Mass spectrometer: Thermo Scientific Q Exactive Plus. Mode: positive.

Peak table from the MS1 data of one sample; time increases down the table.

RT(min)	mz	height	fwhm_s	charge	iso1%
7.98	382.2198	1.3e6	3	2	37
7.98	390.7331	6.6e5	3	-	-
7.98	289.1647	4.7e5	5	1	14
8.01	453.2854	8.3e5	10	2	44
8.04	265.1510	1.0e6	3	2	27
8.04	798.4691	9.2e5	9	1	38
8.05	364.2436	6.8e5	3	2	36
8.05	606.3330	4.9e5	10	1	28
8.07	388.1966	3.3e6	5	1	17
8.07	343.1389	3.0e6	5	1	17
8.07	365.1208	1.8e6	5	1	18
8.07	237.0759	1.5e6	4	1	11
8.07	422.2670	8.7e5	9	2	42
8.08	399.7384	4.0e6	8	2	34
8.08	391.2251	2.2e6	6	2	36
8.09	153.1275	5.3e5	5	1	11
8.09	135.1168	4.7e5	5	-	-
8.11	437.2905	3.6e6	3	2	42
8.11	425.7525	6.7e5	3	2	41
8.11	856.5473	6.6e5	3	1	36
8.11	428.7774	5.4e5	3	2	29
8.13	415.2420	1.1e6	11	2	42
8.15	636.3799	4.0e6	4	1	30
8.15	404.2328	1.2e6	4	2	45
8.15	475.2986	9.6e5	9	2	39
8.15	842.4952	6.5e5	9	1	41
8.15	412.7463	5.6e5	4	-	-
8.15	619.3535	4.9e5	4	1	26
8.16	218.1302	4.3e5	4	2	18
8.22	88.0758	2.9e6	74	-	-
8.22	386.2567	6.2e5	4	2	48
8.22	119.0492	5.2e5	5	-	-
8.24	421.7515	3.8e6	8	2	38
8.24	413.2382	2.1e6	6	2	42
8.24	444.2804	8.4e5	8	-	-
8.25	305.1497	6.9e5	5	1	18
8.26	872.5422	3.4e6	4	1	40
8.26	459.3037	3.1e6	4	2	48
8.26	447.7659	6.3e5	4	2	38
8.26	900.5739	5.0e5	3	1	39
8.26	650.3593	4.7e5	9	1	33
8.27	337.1759	1.8e6	4	1	19
8.27	240.1432	9.6e5	3	2	20
8.27	607.3127	5.0e5	5	1	46
8.29	437.2547	1.2e6	10	2	42
8.29	426.2461	9.9e5	4	2	49
8.29	497.3116	7.8e5	9	2	48
8.29	434.7594	4.8e5	4	-	-
8.29	479.1184	4.7e5	4	1	21
8.30	886.5216	4.6e5	8	1	43
8.31	118.0862	1.8e6	205	-	-
8.33	253.1509	1.1e6	4	2	29
8.34	680.4060	3.0e6	4	1	32
8.34	349.2202	1.3e6	8	2	33
8.34	475.2915	1.2e6	6	1	24
8.34	340.7070	8.6e5	4	2	35
8.34	318.1962	6.0e5	4	2	30
8.37	443.7646	3.7e6	8	2	41
8.37	466.2935	8.2e5	8	2	47
8.37	408.2697	8.0e5	4	2	41
8.38	435.2513	2.1e6	6	2	45
8.38	399.7568	4.3e5	4	2	37
8.39	481.3168	2.9e6	4	2	50
8.39	432.2229	2.8e6	5	1	19
8.39	916.5683	2.8e6	3	1	45
8.39	387.1650	2.6e6	4	1	19
8.39	409.1469	1.3e6	4	1	19
8.39	519.3245	7.6e5	10	2	47
8.39	469.7785	7.0e5	3	2	41
8.39	237.0756	5.0e5	4	1	14
8.39	944.5997	4.5e5	3	-	-
8.39	488.2701	4.3e5	4	-	-
8.41	227.1279	1.4e6	6	1	12
8.43	459.2678	1.3e6	10	2	47
8.43	448.2591	1.0e6	4	2	48
8.43	456.7724	4.5e5	4	-	-
8.46	252.1431	2.0e6	4	2	26
8.47	176.0708	1.1e6	4	1	9
8.49	488.3067	7.3e5	8	2	43
8.49	930.5477	4.7e5	7	1	45
8.50	465.7776	3.7e6	7	2	41
8.51	724.4322	2.2e6	4	1	33
8.51	457.2643	1.9e6	6	2	41
8.51	362.7200	1.8e6	4	2	31
8.51	430.2828	8.3e5	5	2	41
8.51	340.2093	8.2e5	4	2	32
8.53	218.2116	3.4e6	4	1	13
8.53	503.3299	1.9e6	4	2	54
8.53	960.5946	1.7e6	4	1	50
8.53	491.7917	4.6e5	4	2	62
8.53	421.7698	4.3e5	4	2	28
8.54	541.3374	7.8e5	10	2	50
8.55	481.2807	1.4e6	10	2	48
8.55	174.1853	6.3e5	4	-	-
8.57	470.2719	1.1e6	4	2	44
8.58	89.0598	9.1e5	11	1	6
8.58	205.0601	6.9e5	5	-	-
8.58	472.7670	5.4e5	8	2	36
8.59	127.0154	3.5e6	5	-	-
8.59	228.1360	2.2e6	5	1	8
